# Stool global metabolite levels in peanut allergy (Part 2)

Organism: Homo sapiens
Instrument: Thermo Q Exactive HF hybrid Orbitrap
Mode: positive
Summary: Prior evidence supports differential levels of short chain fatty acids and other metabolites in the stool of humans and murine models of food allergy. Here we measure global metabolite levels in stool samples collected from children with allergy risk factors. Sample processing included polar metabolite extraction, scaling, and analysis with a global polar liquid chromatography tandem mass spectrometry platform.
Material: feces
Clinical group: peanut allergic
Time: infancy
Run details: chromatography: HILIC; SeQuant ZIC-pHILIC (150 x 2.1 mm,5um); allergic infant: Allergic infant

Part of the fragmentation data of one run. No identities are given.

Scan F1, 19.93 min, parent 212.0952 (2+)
**DOMINANT** 212.0953
**TRACE** 168.0699 123.0112 90.0920 88.0764 78.0670 78.0537 72.0815 59.0500 58.0660

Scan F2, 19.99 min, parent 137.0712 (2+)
**DOMINANT** 137.0711
**MINOR** 94.0658
**TRACE** 153.6127 121.7770 110.0607 96.0449 92.0500 78.0425 78.0342 71.7127

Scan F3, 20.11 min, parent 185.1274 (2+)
**DOMINANT** 185.1275 75.0764
**MAJOR** 64.0510
**MINOR** 167.1035 122.0846
**TRACE** 167.1172 138.1056 119.5695 84.5701 77.0920

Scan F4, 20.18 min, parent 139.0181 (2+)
**DOMINANT** 56.9657
**MINOR** 107.8810 78.2497 78.1805 78.0370 71.7299
**TRACE** 153.7698 86.3633 77.9500 58.9367

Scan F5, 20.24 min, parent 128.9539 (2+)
**DOMINANT** 128.9538
**MINOR** 62.9826
**TRACE** 89.5313 85.3750 81.6277 78.1781 78.0861 74.9355 74.8853 74.8242

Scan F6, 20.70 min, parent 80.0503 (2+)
**DOMINANT** 80.0503
**TRACE** 53.0395

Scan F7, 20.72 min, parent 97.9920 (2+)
**DOMINANT** 56.9657
**TRACE** 77.9622 77.9387 77.8137 74.7553 74.6790 71.5992 71.5922 71.5848 68.7058

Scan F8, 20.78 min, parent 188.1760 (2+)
**DOMINANT** 188.1759 72.0816
**MAJOR** 171.1493 100.0763
**MINOR** 117.1026
**TRACE** 114.0917 78.0762 78.0062 72.0452 58.0659

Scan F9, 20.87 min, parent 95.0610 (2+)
**DOMINANT** 95.0610
**MINOR** 68.0503
**TRACE** 84.3990 84.1723 77.0951

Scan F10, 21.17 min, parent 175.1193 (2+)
**DOMINANT** 175.1192
**MAJOR** 70.0660 60.0565
**MINOR** 158.0927 130.0979 116.0710
**TRACE** 157.1088 112.0876 72.0816 71.0501

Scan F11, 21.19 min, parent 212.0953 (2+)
**DOMINANT** 212.0953
**TRACE** 168.0691 123.0115 90.0921 88.0765 72.0817 59.0499 58.0660

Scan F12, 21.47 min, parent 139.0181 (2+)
**DOMINANT** 56.9657
**MINOR** 153.4837 96.2252 86.3632 77.9440 74.6335
**TRACE** 107.8777 77.8662 71.5167 58.9345

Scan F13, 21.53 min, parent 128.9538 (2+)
**DOMINANT** 128.9539
**MINOR** 62.9826
**TRACE** 131.4498 86.3565 81.1815 81.1763 77.6941 77.6896 74.4183 71.3534

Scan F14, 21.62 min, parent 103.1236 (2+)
**DOMINANT** 86.0971
**TRACE** 107.8712 84.8054 77.9371 77.5913 74.3249 74.3137 71.2604 69.0710 58.9311

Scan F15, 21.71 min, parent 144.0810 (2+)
**DOMINANT** 144.0809
**TRACE** 155.0605 153.1024 117.0702 115.0546 107.8800 91.0549 88.8187 77.5738 71.2584

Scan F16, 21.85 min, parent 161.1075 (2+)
**DOMINANT** 144.0809
**TRACE** 145.0646 143.0730 121.7886 117.0704 115.0546 107.8831 77.9972 71.8536 71.5390

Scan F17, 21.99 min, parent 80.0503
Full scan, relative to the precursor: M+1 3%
**DOMINANT** 80.0503
**TRACE** 53.0395

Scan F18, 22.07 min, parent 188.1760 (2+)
**DOMINANT** 188.1759 100.0763 72.0816
**MAJOR** 171.1493
**MINOR** 117.1026
**TRACE** 84.0814 77.8224 74.7142 72.0452 58.0661

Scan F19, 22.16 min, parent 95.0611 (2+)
**DOMINANT** 95.0610
**MINOR** 68.0504
**TRACE** 97.1494 88.3936 84.3466 80.7967 77.3198 77.2391 77.1934 77.1740

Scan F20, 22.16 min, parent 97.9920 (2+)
**DOMINANT** 56.9657
**TRACE** 86.3563 81.0460 80.8829 77.9355 77.5761 77.5027 74.1430 71.0931 58.9310

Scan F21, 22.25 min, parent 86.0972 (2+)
**DOMINANT** 86.0971
**TRACE** 81.2942 77.9447 77.8128 74.6318 70.6999 69.0709 68.5468 65.8461 58.9378

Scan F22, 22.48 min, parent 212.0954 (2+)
**DOMINANT** 212.0954
**TRACE** 168.0695 123.0116 90.0921 88.0764 72.0816 58.0661

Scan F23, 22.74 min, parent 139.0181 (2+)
**DOMINANT** 56.9657
**MINOR** 153.4718 86.3630 85.2388 77.9882 77.9478 77.9427 77.8562 74.7370 70.6963

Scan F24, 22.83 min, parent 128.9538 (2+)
**DOMINANT** 128.9538
**MINOR** 62.9825
**TRACE** 81.4095 77.9451 77.9155 77.9105 74.6371 74.6328 74.6282 68.6641

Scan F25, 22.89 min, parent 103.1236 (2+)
**DOMINANT** 86.0971
**TRACE** 107.8776 86.3631 81.3564 77.9409 77.8589 74.6333 71.5609 71.5562 69.0708

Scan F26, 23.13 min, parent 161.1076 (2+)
**DOMINANT** 144.0809
**TRACE** 155.0612 153.4113 143.0728 117.0702 115.0546 85.1738 77.9376

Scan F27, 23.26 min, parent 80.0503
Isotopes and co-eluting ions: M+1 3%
**DOMINANT** 80.0502
**TRACE** 53.0395

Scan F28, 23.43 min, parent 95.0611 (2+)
**DOMINANT** 95.0611
**MINOR** 68.0503
**TRACE** 86.3589 77.8900 77.8751 77.8186 74.5830 71.5921 71.5057 71.4938

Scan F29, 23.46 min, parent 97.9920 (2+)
**DOMINANT** 56.9657
**TRACE** 107.8798 96.2254 84.8083 81.0916 77.5973 74.3353 74.3289 71.2695 68.3839

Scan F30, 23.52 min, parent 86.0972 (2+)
**DOMINANT** 86.0972
**TRACE** 77.8644 71.6001 71.5744 71.5695 71.5605 71.5323 69.0709 63.4050 58.9251

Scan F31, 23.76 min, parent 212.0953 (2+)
**DOMINANT** 212.0953
**TRACE** 123.0114 90.0919 88.0762 72.0817 59.0501 58.0660

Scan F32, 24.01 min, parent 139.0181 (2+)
**DOMINANT** 56.9657
**MINOR** 97.9920 85.2887 85.2260 81.5384 81.4600 78.0423 77.9612 74.6408 71.6049

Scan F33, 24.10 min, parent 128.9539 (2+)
**DOMINANT** 128.9538
**MINOR** 62.9826
**TRACE** 103.2478 86.3678 85.3316 85.2618 78.0093 77.8678 74.6707 74.5950

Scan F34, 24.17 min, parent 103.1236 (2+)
**DOMINANT** 86.0971
**TRACE** 107.8764 85.1582 81.4388 78.0009 77.9427 77.8488 74.5733 71.5302 69.0708

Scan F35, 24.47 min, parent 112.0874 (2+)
**DOMINANT** 95.0610
**MAJOR** 112.0874
**TRACE** 83.0611 68.0503

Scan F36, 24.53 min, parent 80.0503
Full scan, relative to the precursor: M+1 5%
**DOMINANT** 80.0503
**TRACE** 53.0395

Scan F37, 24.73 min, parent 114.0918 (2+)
**DOMINANT** 114.0918
**TRACE** 121.7866 96.0815 85.1861 85.1465 79.0550 78.0011 77.9413 77.9063 69.0707

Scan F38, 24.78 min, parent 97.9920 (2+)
**DOMINANT** 56.9657
**TRACE** 96.2272 81.0700 81.0008 77.5598 77.5194 74.3378 74.3141 71.2328 64.4165

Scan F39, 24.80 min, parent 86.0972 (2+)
**DOMINANT** 86.0971
**TRACE** 96.2279 78.0805 77.0903 69.0707 60.8267 58.9392 52.4005

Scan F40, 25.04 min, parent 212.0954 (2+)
**DOMINANT** 212.0953
**TRACE** 168.0688 123.0114 90.0919 88.0765 72.0817 59.0500 58.0661

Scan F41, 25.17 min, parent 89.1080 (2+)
**DOMINANT** 72.0816
**TRACE** 107.8848 85.0685 77.8342 77.7982 72.0452 71.6618 71.6570 71.4849

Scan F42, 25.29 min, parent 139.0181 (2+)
**DOMINANT** 56.9657
**MINOR** 153.2205 84.9289 84.9091 77.7130 77.6849 74.4323 74.4163 68.4877 68.4645

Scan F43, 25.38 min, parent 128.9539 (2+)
**DOMINANT** 128.9538
**MINOR** 62.9827
**TRACE** 142.7348 93.5277 85.1247 77.9684 77.9146 77.8408 70.6960 61.9748

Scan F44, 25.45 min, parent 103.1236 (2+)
**DOMINANT** 86.0972
**TRACE** 107.8775 96.2259 77.8400 77.8075 77.5527 74.4268 71.3826 69.0709 68.4327

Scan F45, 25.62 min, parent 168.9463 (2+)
**DOMINANT** 128.9538
**TRACE** 152.0716 96.2210 93.1434 81.1492 77.8254 74.5462 74.4359 74.3902 74.3858

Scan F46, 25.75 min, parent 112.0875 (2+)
**DOMINANT** 95.0610
**MAJOR** 112.0874
**TRACE** 83.0611 68.0503

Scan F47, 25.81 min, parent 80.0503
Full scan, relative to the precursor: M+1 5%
**DOMINANT** 80.0502
**TRACE** 53.0395

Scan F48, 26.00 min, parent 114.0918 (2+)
**DOMINANT** 114.0917
**TRACE** 103.1379 96.0815 85.2354 81.4920 79.0550 77.9896 71.6204 69.0707 68.7294

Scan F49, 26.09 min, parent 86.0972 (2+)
**DOMINANT** 86.0971
**TRACE** 89.3470 77.9382 77.8384 71.6654 71.6410 69.0708 68.7449 68.7094 66.0510

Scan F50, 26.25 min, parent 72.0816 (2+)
**DOMINANT** 72.0816
**TRACE** 81.4769 77.9711 77.9454 77.9405 74.6873 68.7169 68.6956 65.9946 55.0552

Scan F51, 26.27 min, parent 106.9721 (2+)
**DOMINANT** 62.9827
**MINOR** 74.8333 71.7633 71.7094 71.6259
**TRACE** 81.6511 78.0849 74.8483 74.7331 64.4140

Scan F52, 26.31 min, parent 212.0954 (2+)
**DOMINANT** 212.0954
**TRACE** 168.0688 123.0116 90.0917 88.0764 77.9455 72.0816 71.7229 59.0500 58.0661

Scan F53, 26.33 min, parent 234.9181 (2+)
**DOMINANT** 128.9538 86.0971
**TRACE** 234.9178 78.2409 74.9345 74.8718 62.9827 58.0660

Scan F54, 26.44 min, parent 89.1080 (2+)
**DOMINANT** 72.0816
**TRACE** 72.0453

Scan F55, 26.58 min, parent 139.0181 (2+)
**DOMINANT** 56.9658
**MINOR** 86.3595 85.4157 81.6114 78.2070 78.2019 78.1529 77.9405 74.8621 71.8224

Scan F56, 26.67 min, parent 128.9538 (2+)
**DOMINANT** 128.9538
**MINOR** 62.9826
**TRACE** 81.6517 78.1893 61.9747

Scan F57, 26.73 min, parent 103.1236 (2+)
**DOMINANT** 86.0972
**TRACE** 96.2182 86.3571 77.9376 77.8832 74.9737 71.5300 69.0708

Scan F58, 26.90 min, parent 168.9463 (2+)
**DOMINANT** 128.9538
**TRACE** 152.0709 103.1708 85.2690 78.0145 77.9905 77.9384 74.7076 71.6526 62.9825

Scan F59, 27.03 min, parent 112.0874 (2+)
**DOMINANT** 95.0610
**MAJOR** 112.0874
**TRACE** 83.0611 68.0503

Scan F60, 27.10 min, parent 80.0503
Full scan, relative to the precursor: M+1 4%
**DOMINANT** 80.0503
**TRACE** 53.0396

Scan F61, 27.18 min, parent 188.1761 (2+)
**DOMINANT** 72.0816
**MAJOR** 188.1759 171.1491 100.0763
**MINOR** 117.1026
**TRACE** 107.8763 78.1114 78.1065 77.9450 74.7928

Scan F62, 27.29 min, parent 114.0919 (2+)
**DOMINANT** 114.0918
**TRACE** 96.0813 81.3807 79.0551 77.8159 77.7938 77.7839 71.4937 71.4440 69.0708

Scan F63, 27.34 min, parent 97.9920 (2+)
**DOMINANT** 56.9657
**TRACE** 89.2059 77.9376 77.9224 74.6434 71.5867 71.5672 70.6908 68.6702 54.1230

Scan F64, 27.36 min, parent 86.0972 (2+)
**DOMINANT** 86.0971
**TRACE** 96.2206 77.8827 77.8738 77.8569 77.8023 74.5065 69.0707 64.4127 63.3612

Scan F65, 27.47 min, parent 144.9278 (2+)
**DOMINANT** 144.9278 121.9664
**MAJOR** 62.9299
**MINOR** 86.0973
**TRACE** 85.2540 81.5275 77.9395 74.7959 74.7392 74.7203

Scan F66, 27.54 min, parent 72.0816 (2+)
**DOMINANT** 72.0816
**TRACE** 65.8142 55.0552

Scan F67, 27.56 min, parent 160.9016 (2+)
**DOMINANT** 160.9015
**TRACE** 144.0814 93.6798 81.6051 81.5993 78.0958 78.0899 74.8077 74.8021 71.5907

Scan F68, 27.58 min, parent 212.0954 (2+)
**DOMINANT** 212.0954
**TRACE** 168.0687 123.0114 90.0921 88.0767 72.0816 59.0501 58.0661

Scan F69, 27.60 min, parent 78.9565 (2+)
**DOMINANT** 78.9563
**MINOR** 96.2271 74.5720 71.6448 71.6384 68.8676 68.7435 66.0264 63.9988 63.4572

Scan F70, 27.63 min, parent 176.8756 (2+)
**DOMINANT** 176.8756
**TRACE** 153.3690 149.0234 85.0984 77.9051 77.8609 74.5859 74.5815 71.5090 68.6228

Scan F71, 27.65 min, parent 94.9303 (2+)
**DOMINANT** 94.9302
**TRACE** 86.3635 81.4941 74.6426 71.8325 71.6680 71.6533 68.7232 68.7036 68.0504

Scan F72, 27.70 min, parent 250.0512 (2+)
**DOMINANT** 250.0513
**MAJOR** 160.9673
**TRACE** 131.9173 93.0049 84.7951 81.0185 77.5739 77.5350 77.5299 64.4162

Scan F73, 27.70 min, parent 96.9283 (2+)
**DOMINANT** 96.9283
**MINOR** 77.9457
**TRACE** 89.3386 81.4168 81.3669 77.8672 77.8230 71.5580 71.5164 68.7781

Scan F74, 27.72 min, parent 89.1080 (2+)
**DOMINANT** 72.0816

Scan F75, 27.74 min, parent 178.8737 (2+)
**DOMINANT** 178.8737
**TRACE** 153.5942 131.6962 121.7781 96.2181 86.3589 78.2340 77.9362 68.9490 58.9317

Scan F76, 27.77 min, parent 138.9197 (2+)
**DOMINANT** 56.9659
**MINOR** 153.6198 107.8790 96.2250 94.9304 89.7829 89.5611 78.2326 77.9419 58.9349

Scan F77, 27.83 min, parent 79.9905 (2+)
**DOMINANT** 53.0395

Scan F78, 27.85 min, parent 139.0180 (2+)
**DOMINANT** 56.9657
**MAJOR** 78.2580
**MINOR** 93.8715 85.5331 81.7744 78.3502 78.2624 74.9641 71.8734 68.9705

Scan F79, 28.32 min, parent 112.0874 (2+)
**DOMINANT** 95.0610
**MAJOR** 112.0873
**TRACE** 83.0611 77.9373 68.0502

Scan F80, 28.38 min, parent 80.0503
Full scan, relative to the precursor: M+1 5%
**DOMINANT** 80.0503
**TRACE** 53.0395

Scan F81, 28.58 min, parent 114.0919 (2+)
**DOMINANT** 114.0918
**TRACE** 107.8810 96.0813 84.5829 79.0550 77.4671 77.4364 77.3905 74.1868 69.0709

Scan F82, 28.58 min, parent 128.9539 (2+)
**DOMINANT** 128.9538
**MINOR** 62.9828
**TRACE** 131.1159 121.7819 93.3399 81.1809 74.6560 74.5954 68.5613 58.9342

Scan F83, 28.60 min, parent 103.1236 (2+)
**DOMINANT** 86.0971
**TRACE** 78.0734 77.9416 77.9372 74.6810 74.6578 71.6032 71.5886 71.5815 69.0709

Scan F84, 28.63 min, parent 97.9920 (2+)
**DOMINANT** 56.9657
**TRACE** 107.8694 81.2164 81.1176 77.7254 77.6342 74.3748 71.3424 71.3068 54.1244

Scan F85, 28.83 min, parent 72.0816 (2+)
**DOMINANT** 72.0816
**TRACE** 55.0552

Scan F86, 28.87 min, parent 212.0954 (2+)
**DOMINANT** 212.0953
**TRACE** 168.0690 123.0113 90.0919 88.0765 77.8699 77.8014 72.0815 59.0500 58.0660

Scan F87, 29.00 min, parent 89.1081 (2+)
**DOMINANT** 72.0816

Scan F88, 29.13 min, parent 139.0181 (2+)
**DOMINANT** 56.9657
**MINOR** 81.6772 81.6342 81.6105 78.1898 78.1367 78.1251 74.8853 74.8338 71.7496

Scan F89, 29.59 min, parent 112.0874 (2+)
**DOMINANT** 95.0611
**MINOR** 112.0874
**TRACE** 107.8810 83.0613 78.0007 74.6728 71.7841 68.8389 68.0504

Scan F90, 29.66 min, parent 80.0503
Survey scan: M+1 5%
**DOMINANT** 80.0503
**TRACE** 53.0395

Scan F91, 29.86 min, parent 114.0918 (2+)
**DOMINANT** 114.0917
**TRACE** 96.2270 96.0813 86.3638 79.0551 78.0702 77.9424 72.0813 71.7012 69.0708

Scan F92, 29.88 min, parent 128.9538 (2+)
**DOMINANT** 128.9538
**MINOR** 62.9826
**TRACE** 107.8810 89.4378 89.4161 85.3645 81.6611 78.1354 74.8451 71.7581

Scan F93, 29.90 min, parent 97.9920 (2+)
**DOMINANT** 56.9657
**TRACE** 93.4491 77.8909 74.8797 74.6964 71.8011 71.6180 68.7258 65.9854 54.1259

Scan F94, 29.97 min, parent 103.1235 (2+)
**DOMINANT** 86.0971
**TRACE** 81.5380 78.0350 78.0168 74.7845 74.7480 71.6689 71.6364 69.0708 68.7725
